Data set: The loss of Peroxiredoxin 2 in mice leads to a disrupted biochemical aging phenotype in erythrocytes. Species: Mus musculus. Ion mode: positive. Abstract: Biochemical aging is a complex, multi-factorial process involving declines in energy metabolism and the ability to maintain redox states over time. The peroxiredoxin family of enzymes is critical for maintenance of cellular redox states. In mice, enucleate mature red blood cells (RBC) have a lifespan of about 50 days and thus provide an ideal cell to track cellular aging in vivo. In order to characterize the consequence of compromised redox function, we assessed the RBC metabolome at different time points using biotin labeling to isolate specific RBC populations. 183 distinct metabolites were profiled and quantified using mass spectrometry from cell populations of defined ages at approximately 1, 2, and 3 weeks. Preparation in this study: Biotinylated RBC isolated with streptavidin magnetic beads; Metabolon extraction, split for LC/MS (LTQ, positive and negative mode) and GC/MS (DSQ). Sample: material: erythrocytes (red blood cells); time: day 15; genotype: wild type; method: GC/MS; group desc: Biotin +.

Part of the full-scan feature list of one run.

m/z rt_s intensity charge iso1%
206.6 815 4.7e5 - -
206.6 838 3.5e5 - -
341.2 864 3.2e5 - -
72.4 867 3.4e5 - -
133.0 879 7.6e5 - -
119.0 879 5.2e5 1 12
333.4 882 2.7e6 1 27
374.4 882 2.4e6 1 25
359.4 882 2.0e6 1 27
373.4 882 1.4e6 - -
464.4 882 4.2e5 1 43
449.6 882 3.5e5 1 32
151.2 883 1.6e6 - -
125.1 883 1.4e6 - -
332.4 883 1.3e6 - -
165.2 883 1.1e6 - -
124.2 883 1.0e6 - -
150.2 883 9.7e5 - -
261.3 883 9.6e5 - -
113.1 883 9.2e5 - -
164.2 883 8.1e5 - -
166.2 883 7.5e5 - -
139.1 883 7.3e5 - -
221.2 883 7.0e5 - -
126.1 883 6.6e5 - -
358.4 883 6.5e5 - -
112.2 883 5.7e5 - -
152.2 883 5.7e5 - -
178.2 883 5.5e5 - -
99.1 883 5.4e5 - -
167.2 883 4.8e5 - -
98.1 883 4.7e5 - -
138.2 883 4.3e5 - -
372.5 883 4.2e5 - -
262.3 883 3.4e5 - -
86.2 883 3.1e5 - -
206.3 883 1.0e6 - -
260.3 883 7.9e5 - -
327.1 883 7.4e5 - -
218.3 883 7.0e5 - -
153.2 883 5.8e5 - -
220.3 883 5.4e5 - -
188.1 883 3.3e5 - -
352.4 883 5.7e5 - -
142.0 883 5.6e5 - -
90.1 883 4.9e5 - -
190.2 883 4.6e5 - -
129.0 883 3.0e7 1 16
73.0 883 1.9e7 1 13
329.3 883 1.9e7 1 23
75.0 883 1.3e7 1 11
368.4 883 9.6e6 1 31
95.1 883 9.5e6 1 13
119.1 883 8.7e6 - -
121.1 883 8.5e6 - -
57.1 883 7.9e6 1 8
81.1 883 7.6e6 - -
353.3 883 7.6e6 1 24
145.1 883 7.3e6 - -
55.1 883 6.9e6 - -
107.1 883 6.8e6 - -
328.4 883 6.1e6 - -
69.1 883 5.9e6 - -
105.1 883 5.7e6 - -
71.1 883 5.5e6 - -
133.1 883 5.3e6 - -
159.2 883 4.8e6 - -
109.1 883 4.6e6 - -
93.1 883 4.5e6 - -
79.1 883 4.4e6 - -
147.2 883 4.4e6 - -
143.2 883 4.0e6 - -
247.3 883 4.0e6 1 18
161.2 883 3.9e6 - -
67.1 883 3.8e6 - -
135.1 883 3.7e6 - -
255.3 883 3.5e6 1 21
213.2 883 3.2e6 - -
160.2 883 3.2e6 - -
458.4 883 3.1e6 1 38
83.1 883 3.1e6 1 12
117.1 883 3.0e6 - -
123.1 883 2.8e6 - -
146.2 883 2.6e6 - -
163.2 883 2.5e6 - -
149.2 883 2.4e6 - -
132.1 883 2.3e6 - -
217.2 883 2.1e6 - -
275.3 883 2.1e6 1 19
327.4 883 2.0e6 - -
173.2 883 2.0e6 - -
203.2 883 2.0e6 - -
144.1 883 2.0e6 - -
118.1 883 1.9e6 - -
199.2 883 1.9e6 - -
219.3 883 1.9e6 - -
134.2 883 1.8e6 - -
111.1 883 1.8e6 - -
443.4 883 1.7e6 1 33
148.2 883 1.7e6 - -
158.2 883 1.7e6 - -
367.5 883 1.6e6 - -
108.1 883 1.6e6 - -
155.1 883 1.6e6 - -
92.1 883 1.6e6 - -
122.1 883 1.6e6 - -
127.2 883 1.4e6 - -
233.2 883 1.4e6 1 25
201.2 883 1.4e6 - -
215.2 883 1.4e6 - -
171.2 883 1.4e6 - -
175.2 883 1.3e6 - -
185.2 883 1.3e6 - -
72.1 883 1.2e6 - -
162.2 883 1.2e6 - -
189.2 883 1.2e6 - -
177.2 883 1.2e6 - -
137.1 883 1.2e6 - -
301.3 883 1.2e6 - -
191.2 883 1.2e6 - -
205.3 883 1.2e6 - -
80.1 883 1.2e6 - -
246.3 883 1.1e6 - -
70.2 883 1.1e6 - -
56.1 883 1.1e6 - -
82.1 883 1.1e6 - -
259.3 883 1.1e6 - -
193.2 883 1.1e6 - -
214.2 883 1.0e6 - -
115.1 883 1.0e6 - -
187.2 883 9.7e5 - -
245.3 883 9.3e5 - -
174.2 883 9.2e5 - -
229.2 883 8.8e5 - -
227.2 883 8.6e5 - -
274.3 883 8.6e5 - -
228.3 883 8.3e5 - -
136.2 883 8.2e5 - -
156.1 883 8.0e5 - -
200.3 883 7.8e5 - -
110.2 883 7.7e5 - -
179.2 883 7.1e5 - -
196.2 883 7.1e5 - -
340.4 883 7.1e5 - -
181.2 883 7.0e5 - -
103.1 883 6.7e5 - -
172.1 883 6.7e5 - -
186.3 883 6.4e5 - -
101.1 883 6.0e5 - -
183.2 883 6.0e5 - -
204.3 883 5.9e5 - -
325.0 883 5.9e5 - -
141.1 883 5.3e5 - -
89.1 883 5.2e5 - -
211.3 883 5.1e5 - -
202.2 883 4.8e5 - -
192.2 883 4.8e5 - -
176.2 883 4.8e5 - -
241.2 883 4.6e5 - -
313.3 883 4.5e5 - -
283.2 883 4.4e5 1 27
53.1 883 4.4e5 - -
182.1 883 4.3e5 - -
194.2 883 4.3e5 - -
254.2 883 4.3e5 - -
302.3 883 4.2e5 - -
231.3 883 4.1e5 - -
457.4 883 4.1e5 - -
339.3 883 4.0e5 - -
299.3 883 3.9e5 - -
198.2 883 3.9e5 - -
154.1 883 3.8e5 - -
311.3 883 3.7e5 - -
168.2 883 3.7e5 - -
232.3 883 3.6e5 - -
300.3 883 3.3e5 - -
120.1 884 5.5e6 - -
91.1 884 5.0e6 - -
106.1 884 2.4e6 - -
94.1 884 2.0e6 - -
157.1 884 1.9e6 - -
326.3 884 1.6e6 - -
116.1 884 1.5e6 - -
68.2 884 1.3e6 - -
127.9 884 1.0e6 - -
104.1 884 9.4e5 - -
197.2 884 9.2e5 - -
273.3 884 9.1e5 - -
169.1 884 7.9e5 - -
216.2 884 6.5e5 - -
209.1 884 5.7e5 - -
170.2 884 5.2e5 - -
61.1 884 5.1e5 - -
195.2 884 5.0e5 - -
366.1 884 4.9e5 - -
114.3 884 3.4e5 - -
212.2 884 3.3e5 - -
206.3 894 3.6e5 - -
206.4 902 4.2e5 - -
72.5 905 3.8e5 - -
206.5 912 6.3e5 - -
206.0 919 3.2e5 - -
206.1 928 3.7e5 - -
72.4 934 3.1e5 - -
206.5 935 4.3e5 - -
206.5 944 5.7e5 - -
206.5 948 6.0e5 - -
311.3 953 3.4e5 - -
191.1 954 3.2e5 - -
206.5 969 4.4e5 - -
311.3 983 1.7e6 1 19
191.1 993 3.6e5 - -
206.4 1006 4.5e5 - -
206.3 1014 4.8e5 - -
72.5 1024 3.4e5 - -
206.2 1031 4.3e5 - -
311.3 1043 3.2e5 1 25
146.8 1048 3.4e5 - -
72.7 1048 8.4e5 - -
206.3 1077 4.0e5 - -
